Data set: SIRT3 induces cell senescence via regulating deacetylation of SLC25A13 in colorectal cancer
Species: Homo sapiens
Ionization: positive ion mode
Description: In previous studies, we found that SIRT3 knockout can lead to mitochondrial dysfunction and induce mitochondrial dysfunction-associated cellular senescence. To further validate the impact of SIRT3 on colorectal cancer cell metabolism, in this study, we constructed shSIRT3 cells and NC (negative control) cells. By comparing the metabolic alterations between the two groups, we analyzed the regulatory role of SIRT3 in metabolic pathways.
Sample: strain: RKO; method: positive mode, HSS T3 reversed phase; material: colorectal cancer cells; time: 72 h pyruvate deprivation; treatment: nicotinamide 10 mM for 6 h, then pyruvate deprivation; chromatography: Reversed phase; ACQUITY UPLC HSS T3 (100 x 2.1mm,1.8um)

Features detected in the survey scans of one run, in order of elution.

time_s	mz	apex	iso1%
808	212.1423	2.2e6	-
808	508.3374	2.1e6	-
808	746.6006	2.0e6	-
808	731.6013	2.0e6	-
808	140.9609	2.0e6	-
808	96.9719	1.6e6	-
808	675.5402	1.6e6	-
808	502.2888	1.3e6	-
808	717.5572	1.2e6	-
809	99.5312	5.0e6	-
809	178.9898	4.9e6	-
809	166.9899	4.6e6	-
809	97.9913	4.4e6	-
809	198.0162	4.3e6	-
809	125.9858	4.3e6	-
809	288.1291	4.2e6	-
809	208.0383	4.0e6	-
809	108.0227	3.9e6	-
809	446.7330	3.7e6	-
809	280.1430	3.6e6	-
809	290.1269	3.5e6	-
809	466.3270	3.4e6	-
809	201.9747	3.4e6	-
809	195.0190	2.9e6	-
809	130.0344	2.7e6	-
809	268.6162	2.4e6	-
809	339.2876	2.2e6	-
809	288.6379	2.0e6	-
809	287.6307	2.0e6	-
809	203.0207	2.0e6	-
809	243.0010	1.7e6	-
809	234.1307	1.6e6	-
809	203.9701	1.5e6	-
809	259.6298	1.4e6	-
809	265.2511	1.3e6	-
809	224.9870	1.3e6	-
809	237.0187	1.2e6	-
809	471.2368	1.1e6	-
809	152.0461	1.0e6	-
809	123.0399	9.0e5	-
809	326.9351	8.1e5	-
809	812.5390	8.1e5	-
809	788.5388	7.9e5	-
809	599.3157	7.6e5	-
809	244.9964	6.8e5	-
809	313.2720	6.2e5	-
810	163.9899	5.0e6	-
810	115.9637	4.1e6	-
810	180.0210	3.0e6	-
810	181.9769	2.9e6	-
810	170.9843	2.5e6	-
810	160.9829	2.1e6	-
810	193.0055	2.1e6	-
810	179.9847	2.0e6	-
810	108.5174	2.0e6	-
810	445.7328	1.9e6	76
810	221.0108	1.8e6	-
810	406.7459	1.6e6	-
810	393.7382	1.6e6	-
810	117.9591	1.6e6	-
810	200.0117	1.5e6	-
810	195.0080	1.4e6	-
810	129.9581	1.4e6	-
810	407.7542	1.3e6	-
810	183.9846	1.2e6	-
810	202.5083	1.1e6	-
810	239.2356	9.5e5	-
810	308.6424	7.1e5	-
810	121.5246	6.7e5	-
810	183.9812	4.8e5	-
811	242.0335	3.6e6	-
811	125.5290	2.9e6	-
811	88.5092	2.9e6	-
811	227.9816	1.9e6	-
811	267.1241	1.7e6	-
811	99.0124	1.7e6	-
811	90.0083	1.6e6	-
811	287.6374	1.5e6	-
811	296.1449	1.4e6	-
811	90.0072	1.1e6	-
811	110.0579	9.2e5	-
811	124.9558	5.6e5	-
811	222.0151	5.0e5	-
811	110.5200	5.0e6	-
811	97.9687	2.4e6	-
811	137.0369	1.5e6	-
811	116.5239	1.4e6	-
811	288.6307	9.0e5	-
811	211.0028	5.8e5	-
811	320.8837	4.6e5	-
812	97.5144	4.3e6	-
812	167.9812	1.3e6	-
812	156.9752	1.0e6	-
812	394.2398	9.8e5	-
812	131.0345	9.7e5	-
812	137.9868	8.6e5	-
812	114.9640	7.9e5	-
812	399.7379	7.0e5	-
812	225.0139	6.0e5	-
812	98.0161	4.5e5	-
813	99.0137	4.5e6	-
813	111.9681	1.9e6	-
813	107.5173	1.0e6	-
813	326.9184	8.5e5	-
813	170.9800	7.0e5	-
813	159.9856	5.5e5	-
813	139.9626	5.2e5	-
814	213.9818	3.3e6	-
814	109.5239	2.4e6	-
814	77.9990	2.3e6	-
814	110.0166	2.0e6	-
814	99.0106	1.1e6	-
814	167.9977	1.1e6	-
814	159.9684	1.0e6	-
814	173.0000	6.5e5	-
814	199.0284	6.1e5	-
814	408.2549	5.9e5	-
814	171.0756	5.1e5	-
814	305.8977	4.2e5	-
815	153.0102	2.8e6	-
815	287.8870	1.4e6	-
815	155.9864	1.4e6	-
815	140.9505	1.4e6	-
815	299.9110	1.2e6	-
815	109.9824	1.0e6	-
815	125.9637	9.7e5	-
815	81.0450	6.8e5	-
815	145.9845	5.6e5	-
815	196.9999	5.3e5	-
815	110.0121	4.9e5	-
815	261.4639	4.6e5	-
815	154.9271	3.9e5	-
815	313.9270	3.7e5	-
816	318.8849	1.1e6	-
816	168.4830	9.1e5	-
816	96.9608	6.1e5	-
816	142.9592	3.4e5	-
816	171.0337	3.3e5	-
816	154.9960	1.3e6	-
816	194.0205	1.2e6	-
816	154.9950	1.0e6	-
816	110.0598	8.2e5	-
816	98.5152	5.3e5	-
816	155.0515	3.8e5	-
817	172.9555	3.9e6	-
817	123.0549	2.5e6	-
817	215.9784	1.0e6	-
817	119.5226	7.0e5	-
817	154.9788	3.1e5	-
818	131.9292	3.1e5	-
819	147.0910	4.9e6	-
819	110.0167	1.8e6	-
819	174.9526	1.3e6	-
819	154.9842	1.2e6	-
819	304.8899	8.1e5	-
819	139.9980	3.5e5	-
820	81.5207	1.2e6	-
820	300.9188	3.5e5	-
820	341.9216	3.0e5	-
821	241.0006	2.0e6	-
821	234.9553	7.3e5	-
821	276.8953	5.6e5	-
821	170.9601	3.7e5	-
821	110.0271	3.4e5	-
821	194.1167	3.2e5	-
822	110.0242	1.2e6	-
822	240.0382	3.1e5	-
822	191.0002	3.1e5	-
823	199.9743	4.1e6	-
823	131.9737	2.1e6	-
823	143.0389	9.0e5	-
823	225.0283	3.6e5	-
823	170.9768	3.7e5	-
824	110.0599	1.1e6	-
824	184.0022	4.1e5	-
825	243.0369	3.4e5	-
826	118.0648	6.1e5	-
829	154.9843	4.7e5	-
829	295.9403	4.4e5	-
830	283.9087	2.6e6	-
830	280.9139	2.1e6	-
830	241.8822	1.9e6	-
830	258.8852	1.8e6	13
830	354.8391	1.5e6	24
830	284.9081	1.4e6	-
830	110.0598	1.2e6	-
830	254.9140	1.1e6	-
830	266.9366	8.9e5	-
830	353.8308	7.9e5	-
830	281.9117	5.7e5	-
830	253.9062	5.2e5	-
830	325.9356	4.5e5	-
830	286.9046	4.3e5	-
830	271.9165	3.9e5	-
830	425.7604	3.6e5	-
830	454.7631	3.5e5	-
831	286.8800	3.3e5	-
831	259.8930	3.2e5	-
832	86.0603	1.8e6	-
832	120.0252	1.2e6	-
